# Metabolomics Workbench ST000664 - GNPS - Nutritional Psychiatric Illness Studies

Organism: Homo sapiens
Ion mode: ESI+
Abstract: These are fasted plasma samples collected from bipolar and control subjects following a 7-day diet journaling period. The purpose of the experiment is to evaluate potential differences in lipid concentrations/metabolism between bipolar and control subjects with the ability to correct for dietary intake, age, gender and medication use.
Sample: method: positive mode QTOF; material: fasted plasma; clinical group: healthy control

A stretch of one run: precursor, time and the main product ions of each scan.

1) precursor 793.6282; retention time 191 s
195.036 175
195.052 284
221.175 592
250.171 248
362.302 268
408.306 999
408.326 285
599.440 383
599.459 843
733.365 424

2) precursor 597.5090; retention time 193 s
165.090 614
263.235 136
281.248 145
403.193 151
429.375 310
544.479 129
561.498 122
562.486 999
579.495 227
580.493 279

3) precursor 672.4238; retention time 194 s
161.133 146
195.036 106
453.231 56
459.283 73
518.977 102
547.026 140
559.060 54
573.295 61
573.319 186
672.427 999

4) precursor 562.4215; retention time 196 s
104.108 52
184.067 24
217.017 749
218.020 233
309.209 28
368.282 82
443.273 28
502.291 28
545.294 33
562.420 999

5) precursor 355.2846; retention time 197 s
81.071 97
103.072 44
104.082 66
130.936 98
165.067 55
175.141 213
266.998 175
324.326 58
325.040 39
355.286 999

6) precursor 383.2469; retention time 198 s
98.973 21
309.221 32
323.224 999
341.236 126
365.318 22
383.252 124

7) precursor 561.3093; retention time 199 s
217.016 999
367.281 124
561.306 274

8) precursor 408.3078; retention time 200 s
81.020 166
164.105 71
178.119 96
206.150 104
220.166 89
221.174 748
250.177 999
266.171 290
362.303 235
408.303 528

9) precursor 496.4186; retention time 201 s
111.093 200
133.085 105
177.109 129
184.070 410
283.173 909
375.990 118
478.346 146
479.379 119
479.405 261
496.421 999

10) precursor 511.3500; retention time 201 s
59.064 251
104.108 28
126.065 10
214.943 54
390.966 90
449.260 39
509.731 103
511.354 999

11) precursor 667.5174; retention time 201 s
309.203 412
309.215 141
323.133 129
323.228 817
545.228 95
563.248 339
581.274 185
607.480 232
607.505 356
667.514 999

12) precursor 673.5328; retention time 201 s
59.061 67
87.056 35
195.037 218
253.093 466
329.239 999
455.348 80
575.397 30
613.394 62
637.397 63
673.532 631

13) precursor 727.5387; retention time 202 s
195.042 75
309.213 185
323.235 84
341.229 51
383.246 109
443.266 202
607.491 128
607.522 107
667.519 999
727.544 111

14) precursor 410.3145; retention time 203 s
149.023 999
221.177 182
222.180 423
223.181 357
251.182 411
252.184 361
261.147 213
393.219 183
393.236 235
393.333 231

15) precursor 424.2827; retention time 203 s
96.998 85
237.149 538
239.145 84
239.164 74
266.150 140
323.223 434
364.192 81
383.253 63
407.321 70
424.283 999

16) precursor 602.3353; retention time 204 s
206.152 87
217.018 913
220.169 77
221.173 843
250.178 654
266.171 255
294.171 88
362.303 225
408.308 999
602.334 842

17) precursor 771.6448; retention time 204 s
163.149 117
173.131 180
175.147 103
181.158 134
193.158 129
211.168 154
227.161 136
228.195 338
244.189 485
771.644 999

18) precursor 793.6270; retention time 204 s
81.020 30
220.166 87
221.175 434
222.180 49
250.178 373
266.171 149
362.300 153
408.307 999
599.477 69
793.621 594

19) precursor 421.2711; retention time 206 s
113.004 292
169.026 999
195.032 137
198.966 228
256.958 115
256.971 205
257.000 773
275.011 244
300.986 258
386.299 148

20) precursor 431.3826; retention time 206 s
116.967 186
134.978 36
161.037 24
175.144 22
195.036 729
228.193 70
237.083 999
244.191 33
413.318 80
431.378 248

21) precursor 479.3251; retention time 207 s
59.062 422
195.035 111
265.164 27
314.987 254
358.974 41
376.961 32
396.992 43
418.973 89
461.385 113
479.319 999

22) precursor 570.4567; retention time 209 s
133.086 63
371.230 225
499.459 69
517.468 109
535.366 60
535.472 116
553.413 51
553.457 133
553.482 56
570.453 999

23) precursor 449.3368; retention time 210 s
59.063 774
116.968 140
195.037 109
255.001 166
314.269 46
387.075 102
414.335 581
432.337 162
449.333 999

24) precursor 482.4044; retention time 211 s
89.060 154
133.085 101
177.109 97
195.034 47
283.158 95
283.175 706
447.373 71
465.372 156
465.393 148
482.397 999

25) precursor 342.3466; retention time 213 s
59.062 999
116.968 59
146.058 71
180.977 76
195.035 177
284.303 92
301.071 138
301.085 75
301.139 59
342.342 164

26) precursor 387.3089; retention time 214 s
116.969 264
134.979 134
193.021 473
195.034 999
313.268 640
327.070 186
327.082 298
369.039 280
370.128 255
387.307 658

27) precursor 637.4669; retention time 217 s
133.085 92
337.021 92
393.087 101
443.221 91
443.358 132
525.174 166
547.222 104
581.237 568
628.953 188
637.462 999

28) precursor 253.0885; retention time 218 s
59.063 374
88.938 32
114.952 32
116.968 764
134.978 49
152.987 24
195.036 999
253.089 154

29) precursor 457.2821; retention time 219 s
232.983 29
314.985 27
323.226 999
341.237 118
396.982 34
397.005 25
397.260 136
439.266 21
457.282 873

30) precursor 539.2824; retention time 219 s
195.038 24
213.007 40
371.053 29
381.296 34
405.224 133
405.244 54
479.263 999
539.285 373

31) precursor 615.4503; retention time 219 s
177.122 66
195.037 102
281.248 57
282.244 72
481.209 158
495.209 91
555.249 777
598.507 55
606.938 218
615.457 999

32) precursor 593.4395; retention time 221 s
89.060 108
217.024 68
309.194 111
511.390 105
517.328 77
540.462 72
558.429 73
576.358 70
584.931 211
593.443 999

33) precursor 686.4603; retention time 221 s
279.120 199
311.319 30
335.181 39
431.083 18
445.184 488
501.243 135
501.268 42
557.301 32
557.322 63
686.459 999

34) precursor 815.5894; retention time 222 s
323.225 251
341.235 40
397.261 99
415.272 63
457.282 999
663.521 100
681.531 114
755.567 434
815.589 833

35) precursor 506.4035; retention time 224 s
267.273 220
341.302 789
355.271 78
355.293 90
359.315 450
397.329 999
471.368 826
489.370 92
489.389 110
506.403 490

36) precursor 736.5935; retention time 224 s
323.225 95
341.305 127
342.308 168
359.313 175
360.318 245
361.320 152
377.346 125
378.290 999
557.442 776
736.594 107

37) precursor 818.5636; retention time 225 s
323.225 201
341.234 28
397.263 71
460.258 741
478.270 24
663.526 23
681.530 28
755.568 52
756.573 40
818.564 999

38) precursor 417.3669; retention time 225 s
59.062 999
69.072 43
399.321 138
417.367 282

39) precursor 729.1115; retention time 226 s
370.193 665
370.300 730
370.702 247
370.798 799
381.285 222
399.301 492
549.450 577
549.867 234
549.954 999
549.988 184

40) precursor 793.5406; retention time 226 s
323.227 123
397.262 69
415.276 66
435.234 74
663.518 92
681.526 140
683.547 58
755.566 167
757.576 76
793.542 999

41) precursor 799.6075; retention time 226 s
175.045 50
399.292 144
423.299 41
440.981 44
441.096 43
441.305 999
647.531 64
665.549 181
739.587 957
799.614 614

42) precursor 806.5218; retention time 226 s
181.952 113
184.073 49
338.210 33
412.242 43
448.214 719
678.495 63
696.496 41
770.525 65
770.552 71
806.520 999

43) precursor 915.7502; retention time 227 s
378.289 521
378.792 39
557.441 999
557.939 97
736.594 245
737.098 35
855.491 32

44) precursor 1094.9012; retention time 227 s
378.289 237
557.441 999
557.941 87
736.594 296
737.100 47
915.747 64
916.248 21

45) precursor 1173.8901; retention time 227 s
457.278 304
755.568 212
815.584 999
1173.893 41

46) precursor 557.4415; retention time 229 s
131.002 27
223.049 44
245.158 77
323.225 201
341.236 28
341.307 31
378.287 999
378.791 43
415.272 99
557.441 664

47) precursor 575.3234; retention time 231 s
217.018 999
381.295 106
457.280 29
575.326 285

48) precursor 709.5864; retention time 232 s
59.052 21
117.092 49
175.134 80
233.175 65
291.215 21
425.311 999
651.310 25
692.565 285
700.925 20
709.594 436

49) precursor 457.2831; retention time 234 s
232.981 38
293.000 39
314.988 59
323.225 999
341.236 91
396.985 96
397.266 129
457.283 823

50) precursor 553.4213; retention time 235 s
59.063 170
116.969 12
195.035 157
217.016 17
323.222 16
433.251 9
457.278 16
493.197 8
551.665 8
553.419 999

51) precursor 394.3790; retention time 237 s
59.063 999
149.024 28
195.120 37
200.041 24
232.982 106
293.000 64
293.016 23
311.016 31
377.328 39
394.376 495

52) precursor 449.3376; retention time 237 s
59.063 999
116.965 53
195.033 110
254.998 26
255.091 34
255.121 26
387.306 42
389.047 32
432.318 45
449.336 760

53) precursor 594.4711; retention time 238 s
100.113 171
195.035 92
279.229 215
279.243 75
311.295 135
400.375 432
559.444 68
559.475 416
577.476 178
594.476 999

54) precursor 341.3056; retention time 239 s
57.072 25
59.064 57
71.084 28
95.088 36
229.037 107
259.063 12
285.273 113
285.307 25
341.303 999

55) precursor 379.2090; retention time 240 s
98.974 235
149.025 664
195.046 192
214.954 999
217.019 203
232.964 233
256.958 196
257.000 196
258.967 467
280.102 639

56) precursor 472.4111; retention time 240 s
59.062 564
338.199 88
341.298 88
356.221 20
472.414 999

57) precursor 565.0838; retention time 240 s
116.969 57
195.035 290
268.945 49
310.998 57
329.006 106
353.045 39
371.052 999
565.085 91

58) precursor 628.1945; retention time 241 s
207.033 76
223.064 160
266.998 170
281.049 186
341.017 168
355.068 826
371.098 999
429.084 143
445.121 258
628.191 436

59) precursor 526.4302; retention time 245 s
88.076 139
89.063 35
133.086 62
177.114 31
327.200 244
464.277 20
509.187 16
509.394 26
509.425 25
526.426 999

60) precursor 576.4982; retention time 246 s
95.085 45
217.019 59
279.233 743
457.283 41
523.453 130
541.467 222
558.408 59
559.412 61
559.469 999
576.490 902
